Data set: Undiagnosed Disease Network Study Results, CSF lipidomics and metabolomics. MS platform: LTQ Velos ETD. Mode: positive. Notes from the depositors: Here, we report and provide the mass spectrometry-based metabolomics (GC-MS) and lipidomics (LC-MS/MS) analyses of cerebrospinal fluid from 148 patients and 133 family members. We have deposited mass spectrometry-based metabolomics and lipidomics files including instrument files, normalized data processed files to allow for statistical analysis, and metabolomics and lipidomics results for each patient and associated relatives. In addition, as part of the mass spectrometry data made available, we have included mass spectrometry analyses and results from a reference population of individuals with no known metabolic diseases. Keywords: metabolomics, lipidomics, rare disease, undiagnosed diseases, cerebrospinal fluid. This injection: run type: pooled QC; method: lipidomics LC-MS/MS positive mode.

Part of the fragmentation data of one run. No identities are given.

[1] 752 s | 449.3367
(128.9535, 54)
(129.8858, 40)
(147.0989, 85)
(149.0497, 100)
(150.0253, 41)
(163.9444, 35)
(262.2984, 35)
(384.1029, 37)
(433.0190, 38)

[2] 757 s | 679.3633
(421.3720, 8)
(559.3351, 5)
(593.5266, 5)
(594.1743, 23)
(596.9830, 6)
(618.6047, 7)
(619.4239, 18)
(620.2654, 5)
(621.2718, 18)
(623.5525, 4)
(635.0414, 5)
(643.1255, 11)
(660.6827, 7)
(661.4821, 45)
(662.4371, 100)

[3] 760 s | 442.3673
(121.9305, 6)
(123.1213, 7)
(257.2267, 6)
(265.1097, 5)
(306.2485, 13)
(309.3012, 5)
(312.3512, 12)
(313.2155, 69)
(316.2477, 7)
(324.0339, 5)
(329.2524, 5)
(330.3103, 6)
(357.1352, 64)
(358.0864, 15)
(367.6642, 16)
(368.3986, 20)
(369.1927, 100)
(381.8213, 9)
(382.4277, 47)
(383.3231, 14)
(384.3694, 19)
(385.2530, 22)
(398.2650, 5)
(401.4627, 5)
(406.3134, 13)
(407.1046, 5)
(423.1335, 5)
(424.3747, 89)
(425.2639, 51)

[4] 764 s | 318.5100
(95.1302, 86)
(107.0990, 8)
(111.1181, 100)
(142.1894, 15)
(158.1565, 8)
(166.1150, 8)
(189.0578, 8)
(238.2994, 7)
(248.1921, 5)
(258.2189, 11)
(258.8873, 6)
(261.0675, 7)
(270.3369, 11)
(274.3055, 5)
(300.3314, 16)

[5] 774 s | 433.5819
(133.0657, 100)
(141.1303, 4)
(275.2309, 4)
(289.2279, 4)
(359.3256, 16)
(374.1418, 8)
(377.1983, 5)
(402.1556, 11)
(415.4784, 20)
(416.2051, 5)

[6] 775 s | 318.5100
(77.0872, 22)
(106.1436, 22)
(108.1177, 73)
(162.2039, 19)
(233.1062, 56)
(251.7530, 17)
(259.0729, 26)
(260.2756, 64)
(260.9925, 21)
(266.9361, 18)
(271.7240, 58)
(274.0089, 36)
(281.0501, 46)
(295.7563, 39)
(297.7024, 18)
(300.0883, 100)

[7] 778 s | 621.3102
(377.0895, 4)
(509.2009, 13)
(565.2297, 100)
(621.3037, 81)

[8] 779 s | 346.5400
(81.0513, 8)
(82.0941, 9)
(86.0909, 10)
(107.1295, 7)
(129.1051, 6)
(149.0453, 13)
(153.9124, 42)
(161.0410, 23)
(164.1654, 17)
(177.0266, 18)
(191.2203, 8)
(203.0244, 18)
(205.1159, 6)
(216.0510, 20)
(233.1908, 7)
(235.1016, 9)
(237.2696, 11)
(239.7649, 10)
(243.7767, 8)
(246.8640, 18)
(259.0968, 16)
(260.9976, 17)
(261.7598, 15)
(264.1730, 34)
(276.2580, 6)
(285.8814, 80)
(286.8633, 15)
(288.0086, 24)
(288.8892, 25)
(290.1389, 24)
(300.1768, 17)
(310.1043, 8)
(316.2639, 15)
(317.0422, 33)
(328.1995, 100)
(329.2809, 47)

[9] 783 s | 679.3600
(593.9927, 16)
(594.8318, 12)
(597.3860, 5)
(619.1169, 12)
(620.1173, 5)
(621.3124, 15)
(622.1786, 4)
(623.2972, 6)
(643.2082, 8)
(661.4426, 38)
(662.4272, 100)

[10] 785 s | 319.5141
(109.0664, 8)
(111.1444, 4)
(135.0255, 5)
(151.1421, 6)
(175.2212, 4)
(191.2324, 6)
(235.2712, 6)
(249.2138, 5)
(263.2856, 9)
(301.2748, 100)

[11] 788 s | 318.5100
(79.0661, 39)
(92.1164, 39)
(110.1248, 51)
(123.0122, 72)
(189.2227, 34)
(190.1609, 44)
(192.9998, 48)
(222.2699, 43)
(233.0111, 91)
(256.2700, 47)
(257.1889, 36)
(259.0574, 100)
(259.9718, 82)
(263.0315, 66)
(274.2735, 80)
(277.1218, 70)
(283.2127, 43)
(287.2740, 93)
(300.1490, 96)
(301.0656, 85)
(302.0945, 31)

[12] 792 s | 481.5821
(120.0810, 10)
(121.0871, 80)
(181.1084, 100)

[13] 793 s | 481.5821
(120.0695, 4)
(121.0542, 25)
(181.0882, 100)
(421.5146, 47)
(449.5170, 90)

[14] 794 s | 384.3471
(156.1333, 100)
(269.2178, 48)

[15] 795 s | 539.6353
(90.8696, 31)
(99.9337, 34)
(108.9410, 37)
(120.8568, 32)
(128.9537, 52)
(136.0193, 33)
(159.0803, 64)
(182.0906, 36)
(204.9393, 51)
(218.9675, 34)
(268.2189, 37)
(272.0040, 34)
(300.8606, 36)
(344.7834, 36)
(357.1493, 83)
(371.1602, 47)
(372.2464, 44)
(392.1698, 36)
(437.1103, 51)
(481.2173, 100)
(488.1331, 54)
(488.7519, 35)

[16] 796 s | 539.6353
(219.1533, 9)
(221.1090, 13)
(256.8693, 20)
(268.2648, 9)
(283.2976, 16)
(327.1716, 12)
(353.2410, 9)
(367.2466, 7)
(379.4221, 9)
(423.1282, 13)
(437.2700, 9)
(438.3052, 9)
(446.5427, 12)
(454.3206, 32)
(454.9997, 50)
(457.0097, 10)
(463.2980, 15)
(465.0968, 11)
(466.3871, 11)
(473.4518, 13)
(475.9342, 8)
(477.1761, 12)
(479.1561, 65)
(480.3238, 37)
(481.2732, 100)
(482.1741, 21)
(483.2458, 17)
(493.4261, 10)
(496.0486, 9)
(497.2476, 11)
(501.1276, 9)
(503.3048, 8)
(506.1701, 17)
(521.3098, 66)
(522.3083, 79)
(523.4377, 57)

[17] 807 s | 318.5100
(95.1293, 68)
(111.1310, 61)
(137.1828, 13)
(144.9985, 12)
(163.1499, 15)
(191.1132, 14)
(233.1244, 12)
(239.2211, 7)
(242.2797, 9)
(258.1722, 14)
(259.0675, 22)
(260.1005, 25)
(261.0886, 10)
(263.1017, 80)
(271.2881, 12)
(272.2761, 7)
(276.9141, 8)
(278.3419, 10)
(280.0784, 9)
(281.2770, 8)
(286.2958, 12)
(291.2841, 9)
(300.2094, 100)
(301.2803, 40)

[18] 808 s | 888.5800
(442.1385, 9)
(498.8222, 7)
(669.7014, 13)
(689.8702, 7)
(718.5334, 7)
(722.5363, 10)
(736.5645, 7)
(745.1252, 8)
(758.8549, 13)
(771.1696, 14)
(773.2445, 13)
(784.8478, 12)
(790.3225, 9)
(803.2527, 100)
(804.2965, 46)
(805.6394, 9)
(806.6478, 18)
(819.4407, 12)
(825.5708, 7)
(827.1420, 7)
(828.2902, 58)
(829.1495, 12)
(830.2922, 53)
(831.1817, 57)
(845.0533, 9)
(848.5576, 7)
(851.7735, 10)
(852.6021, 20)
(853.2604, 16)
(856.0360, 10)
(857.6659, 8)
(860.6293, 9)
(862.0297, 15)
(869.1832, 39)
(870.4390, 36)
(871.4998, 39)

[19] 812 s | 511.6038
(170.9530, 8)
(211.0236, 11)
(227.0868, 6)
(283.3134, 13)
(284.2471, 5)
(311.2460, 9)
(325.2778, 6)
(329.2714, 5)
(369.3572, 6)
(381.1415, 10)
(394.0078, 7)
(395.2869, 8)
(397.1676, 6)
(411.6935, 5)
(412.9692, 6)
(417.3409, 5)
(425.9036, 14)
(426.8350, 22)
(428.9900, 13)
(437.2720, 6)
(449.3064, 8)
(451.3014, 100)
(452.0039, 18)
(453.1914, 55)
(454.0093, 12)
(455.1971, 27)
(467.5254, 10)
(469.5537, 8)
(473.3979, 9)
(475.1583, 7)
(479.4915, 9)
(483.5479, 5)
(493.2206, 72)
(494.3324, 33)
(502.9175, 23)
(505.8275, 7)

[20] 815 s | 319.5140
(263.0219, 100)
(264.0732, 6)
(301.2222, 16)

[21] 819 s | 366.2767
(89.0010, 5)
(121.0284, 100)
(211.1773, 30)
(229.1747, 15)

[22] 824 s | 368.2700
(91.0121, 21)
(110.0185, 5)
(111.0212, 5)
(123.0386, 100)
(144.9306, 5)
(157.9274, 5)
(229.2162, 8)
(268.0215, 5)
(322.3109, 9)
(325.1548, 8)
(337.8307, 7)
(360.0193, 5)

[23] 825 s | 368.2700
(90.9900, 6)
(121.0947, 8)
(123.0199, 100)
(211.1628, 26)
(229.2064, 17)
(325.1826, 8)

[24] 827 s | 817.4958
(282.9412, 100)
(535.4363, 27)
(557.4404, 27)
(575.4474, 6)

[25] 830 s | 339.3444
(241.2330, 4)
(304.3152, 53)
(305.3143, 30)
(322.2678, 100)
(323.2971, 62)
(339.3463, 81)

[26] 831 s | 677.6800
(338.3258, 50)
(339.3154, 100)
(340.2808, 55)

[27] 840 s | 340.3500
(303.3604, 4)
(304.3105, 12)
(305.2856, 47)
(322.3772, 25)
(323.3170, 100)

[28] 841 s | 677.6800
(322.3415, 4)
(338.3790, 52)
(339.3517, 100)
(340.3451, 54)

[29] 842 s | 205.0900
(121.0774, 23)
(135.1170, 17)
(149.0619, 100)
(163.1512, 12)
(177.1514, 4)

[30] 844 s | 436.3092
(376.2886, 100)
(394.2994, 16)
(436.3096, 83)

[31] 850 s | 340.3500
(304.2779, 10)
(305.2922, 48)
(322.3391, 16)
(323.3137, 100)

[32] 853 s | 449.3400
(95.0848, 42)
(99.0924, 32)
(109.1005, 54)
(113.0118, 28)
(121.0870, 100)
(149.0239, 78)
(177.0676, 43)
(207.7886, 27)
(290.8132, 30)
(291.8712, 32)
(307.2063, 28)
(393.7895, 31)
(423.8247, 28)
(433.9472, 28)
(446.1701, 34)

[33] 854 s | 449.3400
(100.1396, 6)
(123.0276, 5)
(148.8985, 5)
(151.0535, 5)
(219.2280, 5)
(289.1320, 23)
(290.2346, 33)
(291.2476, 33)
(302.2222, 8)
(306.7408, 5)
(308.2893, 17)
(309.2582, 15)
(323.3415, 9)
(329.2112, 6)
(337.2744, 5)
(353.3419, 5)
(361.0393, 8)
(363.9314, 10)
(364.9928, 10)
(374.4024, 5)
(389.2388, 19)
(390.0518, 10)
(390.9521, 29)
(392.1104, 11)
(393.2310, 20)
(401.1817, 5)
(403.2891, 9)
(405.7297, 7)
(413.4313, 14)
(417.4571, 7)
(419.1087, 6)
(421.4833, 21)
(431.3509, 100)
(432.3087, 28)
(438.2956, 5)
(440.6855, 7)

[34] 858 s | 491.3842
(156.1738, 7)
(165.0605, 9)
(174.0786, 30)
(221.0764, 8)
(263.2143, 9)
(283.1442, 21)
(328.3766, 7)
(335.3181, 10)
(347.2405, 7)
(357.4120, 13)
(371.3274, 12)
(372.3509, 11)
(379.1175, 12)
(394.3644, 9)
(405.8950, 11)
(406.8008, 27)
(409.2390, 23)
(421.1913, 9)
(425.0357, 9)
(428.4790, 8)
(431.3662, 39)
(432.4584, 45)
(433.4906, 51)
(435.0136, 87)
(436.1149, 14)
(446.8902, 8)
(450.0367, 7)
(455.2681, 52)
(456.2396, 16)
(458.4071, 7)
(463.6881, 8)
(464.4810, 8)
(473.4065, 100)
(474.4069, 30)
(475.2421, 9)
(482.8806, 54)

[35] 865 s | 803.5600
(203.1461, 6)
(204.2156, 4)
(219.1722, 100)
(220.1545, 72)
(221.1565, 21)
(729.5448, 5)
(730.4737, 14)
(785.2409, 11)
(786.4272, 82)

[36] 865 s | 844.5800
(300.1424, 15)
(349.1980, 40)
(407.3962, 32)
(408.3727, 15)
(412.3519, 15)
(434.3159, 18)
(468.3638, 21)
(506.2838, 18)
(515.5271, 15)
(525.4169, 21)
(563.8956, 22)
(566.1184, 21)
(577.0298, 15)
(582.2095, 21)
(608.9484, 16)
(626.0248, 100)
(642.0201, 16)
(644.5124, 37)
(704.5757, 37)
(707.7032, 21)
(715.5585, 21)
(759.0083, 33)
(759.9141, 82)
(762.2881, 16)
(783.9186, 17)
(784.6602, 28)
(785.4057, 20)
(787.3717, 28)
(788.3635, 63)
(798.3567, 18)
(799.2985, 23)
(800.7130, 43)
(806.3538, 65)
(826.4183, 57)
(827.5181, 16)
(829.8413, 21)

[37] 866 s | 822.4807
(300.1019, 5)
(386.1949, 12)
(518.2936, 11)
(548.2949, 9)
(604.2979, 100)
(766.5022, 99)

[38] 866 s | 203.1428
(107.1442, 4)
(119.1511, 5)
(121.1373, 24)
(133.0825, 17)
(143.0380, 22)
(145.1874, 26)
(159.1475, 5)
(161.0593, 73)
(175.1703, 100)
(185.1530, 50)
(186.9316, 9)
(188.2309, 17)

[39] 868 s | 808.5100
(152.0069, 8)
(153.0110, 1)
(219.1746, 4)
(220.1780, 3)
(241.1568, 4)
(242.1598, 3)
(370.1740, 14)
(371.1772, 15)
(372.1798, 5)
(588.3416, 3)
(589.3451, 10)
(590.3477, 9)
(808.5151, 100)

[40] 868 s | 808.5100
(241.1479, 8)
(242.1044, 6)
(370.1346, 44)
(371.1378, 40)
(372.1378, 14)
(588.3394, 33)
(589.3389, 100)
(590.2949, 76)
